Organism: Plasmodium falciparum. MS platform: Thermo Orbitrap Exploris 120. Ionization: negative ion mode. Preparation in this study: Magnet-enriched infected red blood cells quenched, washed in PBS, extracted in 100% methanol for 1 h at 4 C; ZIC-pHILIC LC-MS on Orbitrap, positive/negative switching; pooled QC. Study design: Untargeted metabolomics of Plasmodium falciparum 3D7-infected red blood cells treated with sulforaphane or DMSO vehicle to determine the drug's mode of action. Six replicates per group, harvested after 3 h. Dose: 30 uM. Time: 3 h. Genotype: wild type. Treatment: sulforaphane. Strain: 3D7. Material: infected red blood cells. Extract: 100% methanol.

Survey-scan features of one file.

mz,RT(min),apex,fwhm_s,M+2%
729.521,11.83,6.5e5,19,-
392.084,11.83,8.1e4,9,-
352.053,11.83,7.3e4,8,-
449.080,11.83,6.8e4,15,-
213.186,11.83,6.7e4,65,-
599.366,11.85,1.5e5,9,-
95.980,11.85,1.3e5,30,-
330.071,11.85,7.5e4,9,-
233.078,11.86,3.6e5,14,-
136.892,11.86,3.1e5,5,-
802.512,11.86,1.7e5,13,-
129.019,11.88,4.5e5,14,-
281.031,11.88,2.8e5,10,-
73.029,11.88,2.3e5,39,-
818.517,11.88,1.4e5,10,-
466.014,11.88,1.3e5,9,-
178.815,11.88,1.1e5,24,-
324.995,11.88,1.1e5,10,-
351.100,11.88,9.5e4,13,-
591.344,11.88,8.4e4,19,-
217.989,11.88,7.9e4,13,-
235.121,11.88,6.1e4,23,-
229.012,11.89,3.1e5,12,-
592.348,11.89,2.3e5,12,-
161.994,11.89,2.0e5,13,-
444.032,11.89,1.3e5,9,-
260.089,11.89,1.1e5,11,-
463.064,11.89,6.7e4,8,-
303.013,11.91,4.3e5,10,-
757.552,11.92,1.7e5,20,-
180.004,11.92,7.1e4,14,-
93.020,11.92,6.6e4,12,-
487.996,11.92,6.3e4,7,-
322.045,11.94,5.1e5,12,-
346.977,11.94,1.5e5,10,-
386.969,11.94,7.8e4,10,-
344.026,11.94,5.8e4,11,-
103.004,11.96,3.4e5,24,-
201.986,11.96,3.0e5,13,-
172.958,11.96,2.4e5,16,-
131.083,11.96,8.2e4,6,-
237.091,11.96,7.6e4,12,-
281.953,11.96,7.2e4,11,-
282.157,11.96,7.2e4,16,-
196.070,11.96,6.0e4,6,-
267.958,11.97,2.9e5,10,-
339.040,11.97,2.6e5,9,-
76.970,11.97,2.6e5,36,-
142.917,11.97,2.4e5,15,-
174.088,11.97,2.3e5,9,-
373.922,11.97,1.0e5,6,-
176.817,11.97,6.9e4,24,-
166.984,11.99,2.6e5,22,-
307.951,11.99,1.9e5,8,-
744.540,11.99,1.8e5,18,-
122.968,11.99,1.6e5,11,-
307.085,11.99,1.4e5,15,-
399.250,11.99,1.2e5,16,-
392.043,11.99,1.0e5,9,-
415.123,11.99,1.0e5,12,-
75.278,11.99,6.9e4,16,-
745.514,11.99,6.7e4,16,-
413.915,11.99,6.6e4,6,-
228.932,12.00,2.6e5,7,-
308.061,12.00,2.1e5,8,-
500.236,12.00,1.7e5,12,-
134.047,12.00,1.3e5,8,-
188.939,12.00,1.3e5,8,-
162.960,12.00,1.1e5,6,-
592.322,12.00,1.0e5,8,-
361.022,12.00,9.9e4,7,-
278.000,12.00,8.5e4,5,-
334.896,12.00,8.4e4,6,-
169.098,12.00,8.2e4,25,-
409.099,12.00,7.3e4,7,-
184.968,12.00,6.8e4,13,-
471.061,12.00,6.5e4,16,-
206.950,12.00,6.1e4,9,-
74.025,12.02,4.2e5,13,-
556.372,12.02,3.5e5,5,-
158.025,12.02,1.0e5,11,-
140.978,12.02,9.9e4,8,-
782.540,12.02,9.7e4,4,-
370.061,12.02,6.6e4,23,-
531.282,12.02,6.0e4,11,-
387.117,12.03,4.0e5,13,-
169.849,12.03,2.1e5,21,-
305.087,12.03,1.6e5,13,-
264.908,12.03,1.5e5,5,-
303.935,12.03,8.9e4,6,-
231.060,12.03,8.4e4,5,-
341.109,12.03,6.3e4,17,-
171.848,12.03,6.2e4,20,-
219.062,12.05,3.5e5,4,-
224.916,12.05,2.3e5,5,-
112.040,12.05,2.2e5,18,-
140.919,12.05,2.2e5,17,-
246.073,12.05,2.0e5,5,-
259.971,12.05,1.3e5,5,-
300.885,12.05,1.2e5,4,-
465.161,12.05,8.6e4,3,-
379.929,12.05,8.3e4,4,-
388.027,12.05,7.3e4,10,-
223.994,12.05,6.0e4,16,-
428.019,12.05,5.9e4,5,-
191.020,12.06,3.5e5,7,-
549.306,12.06,3.0e5,14,-
237.989,12.06,1.0e5,6,-
357.948,12.06,7.9e4,5,-
190.018,12.06,7.8e4,12,-
176.896,12.06,7.1e4,6,-
228.063,12.06,5.9e4,10,-
259.022,12.08,6.3e5,16,-
500.810,12.08,9.5e4,4,-
469.196,12.08,9.1e4,9,-
476.821,12.08,7.2e4,10,-
483.211,12.08,7.0e4,14,-
596.779,12.08,6.9e4,4,-
565.970,12.08,6.3e4,10,-
477.906,12.08,6.3e4,4,-
673.860,12.08,6.0e4,4,-
167.851,12.09,1.2e5,22,-
326.989,12.09,8.3e4,4,-
574.798,12.09,5.9e4,7,-
95.976,12.09,5.7e4,11,-
389.177,12.11,6.6e5,12,-
403.192,12.11,2.8e5,12,-
356.999,12.11,2.5e5,10,-
454.838,12.11,1.0e5,11,-
198.899,12.11,7.3e4,6,-
96.960,12.12,3.0e5,6,-
751.759,12.12,1.3e5,9,-
654.764,12.12,1.3e5,9,-
265.148,12.12,1.2e5,13,-
194.954,12.12,1.2e5,7,-
371.157,12.12,9.4e4,10,-
631.800,12.14,2.1e5,6,-
680.788,12.14,1.9e5,8,-
570.839,12.14,1.5e5,8,-
194.940,12.14,1.3e5,5,-
222.765,12.14,1.2e5,9,-
194.937,12.14,1.1e5,9,-
838.745,12.14,1.1e5,7,-
224.763,12.14,1.0e5,16,-
357.141,12.14,1.0e5,9,-
752.741,12.14,1.0e5,9,-
176.932,12.14,8.9e4,6,-
755.802,12.14,8.8e4,6,-
718.786,12.14,8.4e4,5,-
385.172,12.14,7.8e4,7,-
996.701,12.14,6.7e4,7,-
662.989,12.14,6.7e4,9,-
408.108,12.14,6.4e4,18,-
632.823,12.14,5.9e4,7,-
512.823,12.15,6.5e5,6,-
679.807,12.15,5.3e5,8,-
414.846,12.15,4.0e5,7,-
608.836,12.15,3.9e5,9,-
366.045,12.15,3.9e5,12,-
668.816,12.15,3.4e5,8,-
717.804,12.15,2.6e5,6,-
610.800,12.15,2.5e5,6,-
706.813,12.15,2.4e5,7,-
642.791,12.15,2.0e5,7,-
534.805,12.15,1.9e5,9,-
775.474,12.15,1.4e5,14,-
376.165,12.15,1.3e5,11,-
586.854,12.15,1.3e5,6,-
789.756,12.15,1.3e5,9,-
729.777,12.15,1.2e5,8,-
593.803,12.15,1.1e5,10,-
849.735,12.15,1.1e5,9,-
653.782,12.15,1.1e5,10,-
632.782,12.15,1.0e5,8,-
804.790,12.15,8.8e4,6,-
872.699,12.15,7.5e4,10,-
96.963,12.15,6.9e4,6,-
774.723,12.15,6.4e4,9,-
1022.727,12.15,6.3e4,6,-
730.759,12.15,6.3e4,6,-
254.913,12.17,4.1e5,12,-
826.772,12.17,3.6e5,8,-
334.880,12.17,3.3e5,10,-
488.877,12.17,3.1e5,7,-
777.784,12.17,2.7e5,8,-
96.961,12.17,2.5e5,4,-
766.793,12.17,2.2e5,5,-
924.750,12.17,2.2e5,8,-
886.752,12.17,1.9e5,8,-
294.927,12.17,1.8e5,8,-
909.715,12.17,1.5e5,9,-
740.768,12.17,1.3e5,9,-
815.781,12.17,1.3e5,5,-
875.761,12.17,1.2e5,6,-
778.765,12.17,1.2e5,5,-
702.770,12.17,1.1e5,10,-
582.811,12.17,1.0e5,7,-
436.828,12.17,1.0e5,9,-
860.726,12.17,9.9e4,7,-
414.886,12.17,8.5e4,10,-
